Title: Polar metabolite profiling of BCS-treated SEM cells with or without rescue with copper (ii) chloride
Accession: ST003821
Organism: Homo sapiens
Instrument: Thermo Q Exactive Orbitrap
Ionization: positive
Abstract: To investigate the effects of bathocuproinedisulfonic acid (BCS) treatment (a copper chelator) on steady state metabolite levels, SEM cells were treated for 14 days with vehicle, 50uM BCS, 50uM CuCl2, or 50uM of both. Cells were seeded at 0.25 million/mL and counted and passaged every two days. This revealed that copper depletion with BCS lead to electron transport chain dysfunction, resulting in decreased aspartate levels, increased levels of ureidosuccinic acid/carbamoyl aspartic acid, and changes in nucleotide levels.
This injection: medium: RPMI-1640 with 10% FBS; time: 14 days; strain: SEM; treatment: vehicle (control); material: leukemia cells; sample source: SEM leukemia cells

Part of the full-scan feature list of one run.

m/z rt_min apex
182.190 5.87 1.0e5
213.087 5.89 4.0e5
199.983 5.89 3.3e5
403.003 5.89 2.5e5
127.050 5.89 1.8e5
245.065 5.89 1.3e5
274.092 5.89 1.1e5
569.171 5.89 1.0e5
378.101 5.89 1.0e5
91.054 5.89 8.6e4
697.015 5.89 8.6e4
301.088 5.89 8.5e4
178.097 5.89 7.3e4
418.945 5.89 7.1e4
243.050 5.91 6.8e5
158.117 5.91 6.8e5
280.101 5.91 2.9e5
631.798 5.91 2.3e5
157.043 5.91 1.8e5
287.087 5.91 1.7e5
168.065 5.91 1.6e5
309.126 5.91 1.6e5
285.071 5.91 1.4e5
199.108 5.91 1.4e5
434.333 5.91 9.4e4
433.014 5.91 9.1e4
273.072 5.91 9.0e4
251.000 5.91 8.9e4
256.081 5.91 8.6e4
169.122 5.91 6.6e4
189.123 5.91 6.1e4
454.053 5.94 3.6e5
178.050 5.94 2.2e5
271.038 5.94 2.0e5
227.055 5.94 1.9e5
346.978 5.94 1.5e5
672.827 5.94 1.5e5
230.066 5.94 1.3e5
120.056 5.94 1.3e5
106.086 5.94 1.1e5
320.998 5.94 1.1e5
283.092 5.94 1.0e5
352.320 5.94 9.1e4
491.982 5.96 6.5e5
185.044 5.96 2.7e5
244.081 5.96 2.5e5
209.092 5.96 2.2e5
350.001 5.96 2.1e5
153.042 5.96 1.9e5
382.999 5.96 1.7e5
358.367 5.96 1.7e5
200.055 5.96 1.2e5
506.256 5.96 1.2e5
732.999 5.96 1.1e5
262.092 5.96 8.4e4
140.034 5.96 8.1e4
146.117 5.96 7.6e4
335.014 5.99 6.3e5
204.086 5.99 4.6e5
352.017 5.99 4.4e5
263.076 5.99 2.4e5
219.057 5.99 1.6e5
127.073 5.99 1.6e5
348.993 5.99 1.6e5
170.007 5.99 1.1e5
187.060 5.99 1.1e5
137.023 5.99 1.0e5
337.011 5.99 9.8e4
403.117 5.99 9.8e4
188.092 5.99 9.3e4
761.580 5.99 7.1e4
155.034 6.01 3.5e5
339.025 6.01 2.9e5
217.082 6.01 2.9e5
124.087 6.01 2.8e5
788.609 6.01 2.5e5
259.092 6.01 2.2e5
139.113 6.01 2.1e5
174.076 6.01 1.8e5
229.199 6.01 1.7e5
223.060 6.01 1.7e5
681.476 6.01 1.5e5
203.062 6.01 1.3e5
139.112 6.01 1.3e5
200.164 6.01 1.2e5
448.231 6.01 1.2e5
382.015 6.01 1.1e5
362.156 6.01 9.4e4
330.336 6.01 8.9e4
312.126 6.01 8.7e4
151.039 6.01 8.3e4
350.156 6.01 8.2e4
228.232 6.01 7.9e4
211.096 6.01 7.5e4
419.112 6.01 6.9e4
235.154 6.01 6.6e4
319.019 6.04 3.4e5
154.097 6.04 2.3e5
502.243 6.04 1.6e5
247.087 6.04 1.5e5
353.004 6.04 1.4e5
157.049 6.04 1.2e5
150.001 6.04 1.0e5
173.128 6.04 1.0e5
137.112 6.04 9.5e4
459.974 6.04 9.1e4
115.075 6.04 9.1e4
227.139 6.04 8.7e4
398.176 6.04 7.5e4
116.107 6.04 7.0e4
280.162 6.04 6.7e4
173.044 6.06 3.8e5
131.081 6.06 1.9e5
133.099 6.06 1.7e5
413.020 6.06 1.1e5
154.086 6.06 1.0e5
326.105 6.06 8.6e4
196.060 6.06 7.3e4
353.165 6.08 5.0e5
283.037 6.08 2.4e5
138.122 6.08 2.0e5
194.085 6.08 1.7e5
445.176 6.08 1.1e5
168.090 6.08 1.0e5
169.086 6.08 9.1e4
253.154 6.08 8.5e4
145.061 6.08 8.0e4
198.112 6.08 7.5e4
141.091 6.08 7.4e4
254.175 6.08 7.3e4
162.076 6.11 4.8e5
486.026 6.11 4.3e5
132.097 6.11 3.1e5
132.107 6.11 2.8e5
374.143 6.11 2.8e5
187.180 6.11 2.8e5
91.107 6.11 2.2e5
169.015 6.11 1.8e5
297.134 6.11 1.6e5
227.183 6.11 1.4e5
193.134 6.11 1.3e5
74.086 6.11 1.1e5
198.185 6.11 1.1e5
299.073 6.11 9.1e4
173.056 6.11 7.9e4
113.071 6.11 6.9e4
252.159 6.11 6.7e4
72.044 6.13 3.3e5
760.576 6.13 1.8e5
209.153 6.13 1.3e5
133.072 6.13 1.2e5
461.206 6.13 1.1e5
396.197 6.13 1.1e5
212.103 6.13 1.0e5
180.146 6.13 9.7e4
186.124 6.13 8.7e4
311.179 6.13 8.4e4
484.253 6.13 7.7e4
228.123 6.13 7.6e4
134.081 6.13 7.0e4
295.210 6.13 6.5e4
383.216 6.16 1.6e5
381.160 6.16 1.4e5
147.080 6.16 1.3e5
234.149 6.16 9.6e4
132.109 6.16 9.5e4
240.142 6.16 8.7e4
214.099 6.16 8.5e4
336.325 6.16 8.1e4
249.184 6.16 7.7e4
420.954 6.18 6.0e5
90.547 6.18 1.7e5
830.902 6.18 1.6e5
117.091 6.18 1.1e5
211.096 6.18 1.1e5
254.084 6.18 1.1e5
101.071 6.18 9.2e4
160.060 6.18 9.0e4
276.195 6.18 9.0e4
250.988 6.18 8.3e4
286.097 6.18 8.0e4
146.118 6.18 7.3e4
230.175 6.18 7.1e4
332.097 6.18 6.9e4
126.091 6.18 6.7e4
338.341 6.18 6.3e4
576.002 6.18 6.2e4
249.108 6.18 6.1e4
516.037 6.21 3.8e5
231.134 6.21 1.4e5
139.126 6.21 1.2e5
193.159 6.21 1.1e5
109.101 6.21 9.1e4
537.165 6.21 6.0e4
168.138 6.23 1.2e5
192.138 6.23 1.0e5
632.041 6.23 8.6e4
273.108 6.26 2.9e5
680.473 6.26 2.3e5
203.175 6.26 2.1e5
